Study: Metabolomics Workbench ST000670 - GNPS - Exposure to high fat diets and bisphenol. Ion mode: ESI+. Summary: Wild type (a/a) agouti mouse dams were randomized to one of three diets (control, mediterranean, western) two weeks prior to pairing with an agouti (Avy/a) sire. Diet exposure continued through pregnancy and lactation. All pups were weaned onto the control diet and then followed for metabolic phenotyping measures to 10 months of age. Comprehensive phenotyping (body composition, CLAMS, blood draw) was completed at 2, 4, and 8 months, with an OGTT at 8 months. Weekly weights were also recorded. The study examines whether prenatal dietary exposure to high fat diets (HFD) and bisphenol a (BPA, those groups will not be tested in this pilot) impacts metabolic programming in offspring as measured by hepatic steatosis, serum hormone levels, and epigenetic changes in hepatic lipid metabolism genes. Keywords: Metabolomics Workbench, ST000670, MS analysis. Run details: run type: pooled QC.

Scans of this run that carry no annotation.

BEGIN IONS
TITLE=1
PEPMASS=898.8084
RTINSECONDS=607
895.8843 57
894.7442 22
881.7454 987
880.7445 30
863.7342 103
627.5224 25
625.5086 31
603.5229 500
602.5206 450
601.5084 999
600.5042 882
599.4958 697
598.4901 399
597.4849 117
577.5071 22
575.4944 24
339.2867 22
338.2755 23
337.2726 22
263.2349 31
262.2248 28
261.2209 34
END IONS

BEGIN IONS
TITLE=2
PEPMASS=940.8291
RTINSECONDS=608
940.8236 999
923.7657 13
898.7664 140
881.7428 151
863.7357 28
629.5480 25
627.5222 13
625.5096 21
603.5233 218
602.5163 176
601.5093 435
600.5027 338
599.4952 256
598.4849 146
597.4856 47
577.5089 11
575.4960 11
574.4888 10
339.2829 11
264.2397 10
263.2336 10
88.1138 253
END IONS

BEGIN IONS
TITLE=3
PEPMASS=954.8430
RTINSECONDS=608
954.8383 745
941.7091 23
940.8235 999
898.7767 34
881.7539 23
629.5482 58
625.5152 22
603.5291 40
602.5154 23
601.5133 60
600.5063 50
599.4946 36
598.4828 30
102.1286 252
END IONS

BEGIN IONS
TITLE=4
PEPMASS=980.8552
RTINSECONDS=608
980.8539 577
966.8420 999
966.6738 36
963.7266 41
954.8350 68
940.8266 56
102.1288 202
END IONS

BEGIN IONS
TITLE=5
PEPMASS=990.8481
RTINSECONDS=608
990.8392 999
987.6640 18
981.2678 13
981.2422 13
980.8569 533
980.7596 57
980.6830 45
980.6415 12
973.6674 17
966.8417 575
963.7100 102
954.8655 29
954.8184 12
954.7316 18
826.7023 14
655.4931 18
291.2339 17
88.1132 221
88.0770 12
END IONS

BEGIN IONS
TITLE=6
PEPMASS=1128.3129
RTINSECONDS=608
1128.3079 999
1124.6927 9
1111.2841 36
990.8331 18
651.1409 7
577.1249 15
503.1061 45
429.0880 127
415.0354 10
369.1211 12
359.0273 13
355.0700 112
341.0169 8
299.0617 28
295.1027 15
281.0504 16
239.0948 16
225.0427 5
221.0842 18
END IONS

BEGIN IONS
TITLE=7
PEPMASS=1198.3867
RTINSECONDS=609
1198.3854 166
1129.3104 51
1128.3064 999
1111.2833 55
577.1195 24
503.1066 107
429.0876 341
415.0336 55
373.0802 23
369.1227 29
359.0289 83
355.0687 314
299.0605 149
295.1022 37
239.0941 82
225.0426 23
88.1131 40
END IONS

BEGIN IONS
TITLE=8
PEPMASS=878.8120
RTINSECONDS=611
878.8076 999
864.7884 396
864.7055 646
847.7264 20
622.6144 13
605.5472 35
603.5287 13
598.5898 28
591.5270 25
579.5282 17
577.5147 126
576.5010 16
563.4921 16
551.4994 77
549.4871 13
262.2519 14
184.0727 31
102.1286 240
88.1142 40
END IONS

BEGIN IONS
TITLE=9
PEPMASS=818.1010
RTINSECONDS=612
800.5697 120
784.5771 119
760.5872 468
577.5253 786
575.5084 102
551.5146 598
521.4502 920
519.4529 97
518.5350 386
252.2663 67
185.0785 115
184.0725 999
END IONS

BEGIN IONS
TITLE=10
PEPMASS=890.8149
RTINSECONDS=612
890.8080 999
885.2871 10
884.7652 272
873.7398 30
867.7386 61
866.8295 8
849.7297 13
625.5155 16
605.5500 12
603.5319 42
601.5173 23
599.5002 108
597.4833 47
589.5152 95
587.5021 179
585.4844 62
580.8232 10
579.5316 47
577.5169 140
575.5013 32
561.4801 15
88.1140 245
END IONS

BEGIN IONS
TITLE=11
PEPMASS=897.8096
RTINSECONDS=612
894.8891 58
880.7416 536
862.7307 54
626.5198 68
624.5045 452
623.5008 194
602.5192 69
600.5046 342
599.5007 164
598.4886 126
597.4853 62
578.5188 197
577.5151 132
576.5030 999
575.5001 704
337.2733 61
314.2764 45
313.2735 85
288.2398 54
287.2369 111
269.2263 70
203.1793 62
END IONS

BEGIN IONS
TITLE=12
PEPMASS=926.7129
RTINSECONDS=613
909.8474 47
909.7704 173
904.8266 600
904.7274 999
897.7766 58
886.8567 45
653.5236 50
652.5323 58
628.5272 51
627.5190 62
624.4965 91
623.5032 43
605.5281 56
604.5274 96
603.5266 103
602.5195 43
600.5035 97
599.4942 83
578.5127 97
577.5117 80
576.5020 246
575.5016 191
END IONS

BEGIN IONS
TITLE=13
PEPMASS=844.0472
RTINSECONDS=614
827.7178 25
826.7961 20
782.7164 999
782.5679 298
599.4985 37
579.5330 23
577.5213 40
573.4866 24
565.5145 163
551.5014 104
549.4839 36
547.4730 55
537.4861 512
523.4706 473
509.4533 705
495.4396 139
481.4225 87
184.0740 78
END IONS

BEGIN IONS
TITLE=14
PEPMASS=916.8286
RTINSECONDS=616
916.8221 999
899.7648 43
887.7737 90
856.7463 8
617.5104 8
615.4936 9
612.6072 5
605.5478 212
603.5325 57
601.5174 16
599.4987 12
575.5015 13
88.1137 175
END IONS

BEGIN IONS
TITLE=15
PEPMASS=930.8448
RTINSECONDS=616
930.8392 957
916.8166 999
899.7686 63
605.5458 284
603.5313 82
102.1282 289
88.1135 29
END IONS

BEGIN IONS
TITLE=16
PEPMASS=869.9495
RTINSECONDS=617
808.7326 999
808.5786 37
591.5367 62
577.5172 83
573.4853 23
565.5127 25
563.4991 372
551.4990 53
549.4839 364
537.4822 192
535.4684 410
523.4695 157
521.4574 83
509.4553 350
507.4351 28
END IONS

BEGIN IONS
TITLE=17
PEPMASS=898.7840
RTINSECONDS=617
898.7750 652
895.9020 90
881.7496 999
863.7430 176
627.5308 43
625.5154 128
603.5273 290
603.3108 39
603.1165 84
602.9169 36
602.5464 91
601.5122 989
601.0993 59
599.4970 966
575.4999 132
525.4634 31
339.2883 87
337.2727 68
265.2519 53
263.2363 108
261.2206 62
245.2256 37
END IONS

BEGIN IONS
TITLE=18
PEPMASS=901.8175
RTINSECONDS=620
898.9018 59
884.7659 842
866.7527 93
628.5263 112
627.5236 100
626.5194 46
613.8897 120
606.5421 179
605.5388 234
604.5281 775
603.5242 871
602.5160 999
601.5092 794
600.5044 381
599.4974 116
597.8612 239
578.5120 73
577.5084 103
576.5037 68
575.4985 68
561.4847 51
537.4861 38
END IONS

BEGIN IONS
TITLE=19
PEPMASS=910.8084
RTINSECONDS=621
903.7373 999
893.7562 370
892.8432 752
828.7089 125
651.5330 49
637.5168 120
630.6166 141
625.5156 122
623.5001 308
613.5175 194
612.6063 141
611.5009 206
601.5159 48
591.5320 236
589.5174 990
577.5178 123
565.5165 76
563.5015 223
327.2887 52
287.2368 80
269.2270 54
262.2532 85
END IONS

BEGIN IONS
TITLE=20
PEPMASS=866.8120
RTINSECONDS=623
866.8094 999
860.7677 253
843.7430 31
825.7310 13
806.7265 12
603.5310 81
601.5167 258
589.5172 59
587.5003 229
579.5325 16
577.5164 47
575.5009 209
573.4883 56
565.5195 48
563.5006 411
561.4868 275
551.5012 13
550.4899 12
549.4813 15
339.2879 18
263.2357 9
88.1133 255
END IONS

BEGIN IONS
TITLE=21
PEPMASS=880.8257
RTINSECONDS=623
880.8315 999
866.8107 464
866.7245 431
624.5048 22
600.6030 83
598.4805 35
579.5291 22
264.2683 77
102.1284 151
END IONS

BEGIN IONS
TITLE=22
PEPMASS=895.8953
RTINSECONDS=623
880.8375 136
880.7400 999
600.6069 25
578.5211 26
264.2669 23
88.1129 44
END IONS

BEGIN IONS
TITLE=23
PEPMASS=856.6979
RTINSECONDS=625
853.7207 198
852.7772 999
851.7753 35
607.5406 53
606.5539 24
606.5366 35
605.5380 40
604.5343 23
581.5258 72
580.5267 116
579.5156 345
578.5092 472
577.5104 276
576.5068 92
575.5026 56
555.5150 76
554.5060 139
553.5027 216
552.4964 273
551.4904 190
550.4863 83
549.4854 55
END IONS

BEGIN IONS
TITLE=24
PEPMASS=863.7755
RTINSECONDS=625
863.7697 999
856.7319 449
855.7314 16
853.7164 21
852.7754 135
845.8358 27
604.5336 22
603.5230 13
583.5221 14
581.5047 18
579.5138 30
578.5131 46
577.5131 46
576.5031 26
575.4943 29
565.5068 12
564.5009 29
563.4981 26
553.4985 21
552.4904 28
551.4923 26
59.0628 36
END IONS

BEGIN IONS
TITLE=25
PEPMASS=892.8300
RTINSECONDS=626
892.8256 711
887.8608 38
887.7856 999
886.7882 34
870.7564 106
869.8515 189
857.7075 21
602.5223 68
601.5188 35
600.5038 156
599.4998 72
592.5356 85
591.5261 31
590.5211 218
589.5154 128
588.5060 130
587.5016 58
578.5194 30
577.5144 51
576.5071 21
566.5153 23
88.1136 136
END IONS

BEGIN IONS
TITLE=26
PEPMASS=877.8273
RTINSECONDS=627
874.9818 45
860.7662 243
853.7216 227
842.7556 34
606.5425 53
605.5389 71
604.5281 777
603.5250 909
602.5208 426
601.5176 79
580.5268 558
579.5236 770
578.5151 999
577.5094 945
576.5060 487
575.5008 112
265.2476 23
264.2399 26
263.2367 20
END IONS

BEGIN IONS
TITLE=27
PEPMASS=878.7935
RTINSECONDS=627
878.7953 999
875.9743 7
861.7682 36
860.7662 12
607.5484 7
606.5419 14
605.5305 86
604.5262 191
603.5231 152
602.5196 66
601.5149 13
581.5290 51
580.5269 143
579.5203 206
578.5139 224
577.5082 162
576.5036 74
575.5012 15
264.2416 5
END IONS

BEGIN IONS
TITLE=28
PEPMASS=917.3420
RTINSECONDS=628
917.3401 999
878.7948 34
614.8951 67
613.8904 640
612.8832 937
611.8784 109
END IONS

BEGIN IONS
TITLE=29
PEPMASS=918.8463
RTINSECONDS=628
918.8439 79
615.8985 40
614.8942 630
613.8897 999
612.8833 176
END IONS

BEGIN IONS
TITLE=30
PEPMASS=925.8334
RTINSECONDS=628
922.8309 48
908.7751 497
652.5359 142
651.5325 79
628.5362 197
627.5311 123
626.5205 344
625.5167 202
624.5042 230
623.5009 133
606.5510 69
605.5483 46
604.5370 999
603.5330 654
578.5203 296
577.5172 217
341.3045 54
339.2885 70
288.2400 43
287.2368 101
269.2265 66
203.1792 64
END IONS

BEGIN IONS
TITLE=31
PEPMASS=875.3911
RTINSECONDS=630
872.9778 55
858.7586 307
857.7562 55
840.7479 53
604.5338 152
603.5333 113
602.5188 830
601.5148 999
580.5348 32
579.5311 31
578.5179 675
577.5144 826
576.5027 700
575.4996 919
574.4894 54
573.4854 43
552.5038 23
339.2893 33
313.2739 38
265.2524 35
264.2401 24
263.2369 64
END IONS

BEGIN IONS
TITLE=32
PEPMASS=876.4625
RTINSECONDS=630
873.9744 36
859.7620 201
858.7571 39
841.7515 33
605.5387 62
604.5359 80
603.5236 730
602.5204 999
601.5173 329
580.5341 23
579.5229 546
578.5192 876
577.5097 898
576.5041 934
575.5007 379
574.4875 33
265.2504 24
264.2400 21
263.2362 31
END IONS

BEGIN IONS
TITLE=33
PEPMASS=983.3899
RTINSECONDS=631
983.3942 133
959.3745 66
958.8719 999
958.7853 81
958.7314 27
950.8156 191
933.7859 22
651.5334 35
603.5305 70
88.1127 39
END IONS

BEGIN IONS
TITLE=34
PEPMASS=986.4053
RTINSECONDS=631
986.4113 999
983.8708 167
983.8228 30
983.7875 31
983.7473 150
983.3950 155
983.2667 45
982.8559 41
982.7404 52
959.3860 25
958.8701 462
958.7766 29
958.6924 17
950.8210 92
895.8608 18
651.5222 25
629.5379 18
603.5519 19
603.5272 35
103.1313 73
102.1285 387
88.1131 208
END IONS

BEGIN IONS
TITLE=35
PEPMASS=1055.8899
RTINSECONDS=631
1055.8955 717
986.9893 31
986.8909 540
986.8375 63
986.7995 31
986.7383 34
986.4102 763
985.8938 166
983.8725 47
983.7515 81
983.3986 46
959.3768 44
958.8765 234
958.7983 40
958.7021 34
950.8155 46
785.6055 999
757.6074 199
533.3235 70
477.2610 85
421.1950 39
405.2780 30
END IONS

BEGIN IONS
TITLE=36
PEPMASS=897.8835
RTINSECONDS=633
880.7535 27
836.7668 603
810.6024 31
601.5198 32
600.6039 27
600.5054 50
599.5034 31
591.5373 129
579.5291 33
577.5172 526
576.5043 21
565.5144 99
563.5009 999
551.5029 206
549.4858 145
537.4873 594
535.4720 53
END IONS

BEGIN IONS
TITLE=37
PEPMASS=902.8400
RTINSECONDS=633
899.9087 52
885.7792 534
867.7682 74
629.5414 187
628.5374 131
627.5336 35
607.5562 99
606.5530 83
605.5413 717
604.5377 628
603.5263 999
602.5219 766
601.5140 484
600.5067 246
599.5025 66
579.5253 138
578.5217 146
577.5151 80
576.5037 26
552.5059 25
340.2922 23
339.2894 24
END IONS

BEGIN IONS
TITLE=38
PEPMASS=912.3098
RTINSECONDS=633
912.3139 704
902.8036 411
895.7692 188
894.8604 768
885.7804 215
629.5371 198
628.5358 119
625.5165 196
614.6211 121
613.5188 174
608.8631 123
607.8514 130
605.5392 750
604.5361 576
603.5260 999
602.5208 736
601.5115 513
600.5032 244
599.5015 118
591.5320 865
579.5229 149
578.5219 140
END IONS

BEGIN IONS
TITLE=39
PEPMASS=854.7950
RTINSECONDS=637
854.7963 999
852.0989 10
848.7722 30
847.7531 22
837.7729 8
608.5497 7
582.5518 7
581.5308 151
580.5267 242
579.5226 183
578.5211 65
577.5300 8
577.5128 14
575.5033 22
555.5165 79
554.5109 126
553.5070 124
552.5048 51
551.4955 26
550.4891 9
549.4864 16
369.3517 87
END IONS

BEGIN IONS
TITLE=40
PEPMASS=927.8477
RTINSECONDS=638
924.8420 42
910.7920 363
909.7878 62
654.5527 90
653.5480 70
628.5370 369
627.5320 315
626.5209 330
625.5180 265
606.5527 999
605.5491 917
604.5367 110
603.5325 102
578.5208 48
577.5173 58
342.3072 36
341.3038 84
339.2883 91
288.2391 66
287.2365 141
269.2258 89
203.1789 97
END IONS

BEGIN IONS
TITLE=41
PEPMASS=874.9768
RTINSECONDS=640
859.7700 326
857.7541 105
673.5894 26
603.5331 280
602.5205 24
601.5157 743
579.5311 39
578.5182 22
577.5173 999
576.5028 33
575.5013 768
263.2350 25
END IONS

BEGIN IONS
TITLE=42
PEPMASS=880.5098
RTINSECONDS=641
878.8030 47
863.7834 37
607.5461 203
606.5430 369
605.5388 707
604.5355 469
603.5322 116
583.5482 32
582.5447 57
581.5317 376
580.5283 608
579.5234 999
578.5193 738
577.5130 320
576.5055 95
575.5015 24
266.2547 22
265.2524 25
END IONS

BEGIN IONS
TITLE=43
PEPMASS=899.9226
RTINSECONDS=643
882.7578 207
874.8601 58
874.7825 997
874.6119 54
873.7726 999
856.7505 92
812.6138 60
786.5952 67
626.5286 142
603.5283 163
602.6193 51
602.5218 450
601.5166 752
600.6039 101
600.5095 428
599.5015 251
578.5213 174
577.5176 486
576.5045 283
575.5031 665
573.4894 52
552.5004 45
END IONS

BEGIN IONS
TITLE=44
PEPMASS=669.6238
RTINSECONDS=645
669.6273 600
649.5886 218
372.3615 484
371.3582 999
370.3546 807
369.3510 319
361.3109 20
244.2134 25
243.2111 21
175.1474 23
162.1355 27
161.1319 32
148.1194 25
147.1167 28
135.1157 26
END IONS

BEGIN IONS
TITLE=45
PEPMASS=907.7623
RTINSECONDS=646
907.7703 999
864.7954 139
625.5149 9
605.5463 27
591.5314 126
579.5313 14
577.5155 93
565.5168 109
563.5029 37
551.5022 9
END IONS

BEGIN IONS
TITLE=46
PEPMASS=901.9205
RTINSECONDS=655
884.8826 36
884.8126 38
884.7646 134
628.5419 39
627.5292 28
606.5450 47
605.5350 29
604.5361 502
603.5316 402
602.6182 105
602.5181 857
601.5144 436
600.5034 75
599.4922 48
580.5347 63
577.5247 39
429.3712 999
401.3444 38
247.1781 30
191.1049 41
177.0895 32
165.0906 159
END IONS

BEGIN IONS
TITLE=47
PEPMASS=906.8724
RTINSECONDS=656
903.9280 28
889.8089 50
633.5774 226
632.5663 45
631.5618 30
609.5702 127
608.5670 112
607.5569 999
606.5520 675
605.5426 988
604.5364 534
603.5325 280
579.5239 28
578.5204 27
577.5164 263
576.5038 25
END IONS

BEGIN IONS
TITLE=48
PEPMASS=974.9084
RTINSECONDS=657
974.9021 999
930.8428 563
913.8212 61
873.7629 18
659.5881 25
657.5790 77
633.5783 552
631.5618 835
629.5481 279
607.5645 40
605.5471 97
603.5311 314
601.5142 455
577.5163 21
575.5000 46
88.1131 154
END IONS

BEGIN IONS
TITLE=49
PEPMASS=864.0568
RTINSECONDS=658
846.7922 246
680.6323 103
668.6295 25
663.4499 107
607.3868 42
605.5428 30
604.5345 59
591.5544 46
591.5248 43
590.5551 999
589.5522 354
579.5294 43
578.5186 193
577.5131 114
565.5455 48
564.5407 858
563.5380 465
551.3266 37
495.2746 23
383.3670 265
369.3517 169
END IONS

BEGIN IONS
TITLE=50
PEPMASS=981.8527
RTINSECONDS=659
981.8641 575
964.8436 32
964.7239 103
950.9061 999
950.8149 100
662.6076 23
636.5894 43
635.5952 24
579.5317 36
END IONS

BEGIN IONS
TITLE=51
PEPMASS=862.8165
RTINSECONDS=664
862.8148 959
845.7892 163
642.6184 41
603.5277 67
591.5668 64
589.5515 999
577.5137 125
575.5001 122
565.5510 458
563.5361 660
561.5179 83
369.3492 358
END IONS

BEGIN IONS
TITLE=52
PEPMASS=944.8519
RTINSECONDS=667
944.8572 999
941.8329 7
927.8334 22
926.9216 12
880.8268 42
857.7327 42
673.6077 18
671.5936 48
649.6069 21
647.5946 81
645.5770 190
644.5661 10
643.5599 23
607.5627 144
603.5308 87
601.5153 47
593.5499 8
579.5325 223
577.5143 12
575.5007 36
573.4838 18
551.5014 17
END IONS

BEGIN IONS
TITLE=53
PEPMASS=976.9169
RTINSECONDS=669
976.9164 999
947.8724 379
674.6150 18
673.6083 8
648.5945 24
647.5920 14
578.5178 8
88.1131 100
END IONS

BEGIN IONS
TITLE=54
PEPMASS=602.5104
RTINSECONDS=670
602.5071 159
535.3568 71
492.4017 999
492.3254 68
478.3843 468
475.2936 141
429.3779 70
429.3662 26
419.2322 120
363.1643 195
330.9857 34
307.1098 126
251.0471 68
133.1028 21
88.1219 20
88.1127 148
END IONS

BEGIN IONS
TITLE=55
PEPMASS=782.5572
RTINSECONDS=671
782.5628 999
723.4942 18
602.5187 43
602.4745 26
602.4309 6
492.4015 103
478.4060 9
478.3857 43
475.2985 11
455.3234 8
429.3808 27
427.3331 11
419.2275 8
369.3606 5
363.1737 28
184.0723 235
125.0022 10
END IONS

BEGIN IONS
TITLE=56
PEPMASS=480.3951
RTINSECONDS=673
480.3899 252
471.3119 25
413.2632 999
383.3649 30
383.3336 50
301.1427 64
90.1210 25
89.1163 210
88.1134 434
END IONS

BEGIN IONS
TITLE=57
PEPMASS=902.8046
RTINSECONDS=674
902.8112 999
894.8422 512
885.7830 25
629.5447 19
621.5759 43
607.5641 574
605.5469 78
603.5310 440
602.5170 13
601.5165 79
593.5464 62
579.5313 284
551.5049 12
END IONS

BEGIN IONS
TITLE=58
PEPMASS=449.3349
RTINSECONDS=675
445.3921 55
445.3655 999
427.3565 72
417.3744 124
403.3597 52
385.3447 102
307.2973 38
289.2931 52
193.0840 97
191.1047 36
175.1118 34
165.0902 33
165.0534 67
163.1455 44
150.0297 43
139.0761 92
135.0836 30
59.0636 405
END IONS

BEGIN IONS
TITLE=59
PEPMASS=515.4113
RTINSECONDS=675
515.4189 632
449.3770 151
449.3316 227
449.2826 378
445.3645 999
445.2294 200
428.3228 197
427.3536 196
342.9626 132
329.2064 169
143.0137 430
88.1146 331
55.0217 150
55.0154 35
END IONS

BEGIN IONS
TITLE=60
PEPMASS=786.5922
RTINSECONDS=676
786.5969 999
656.6354 17
369.3505 147
327.0617 5
184.0729 190
END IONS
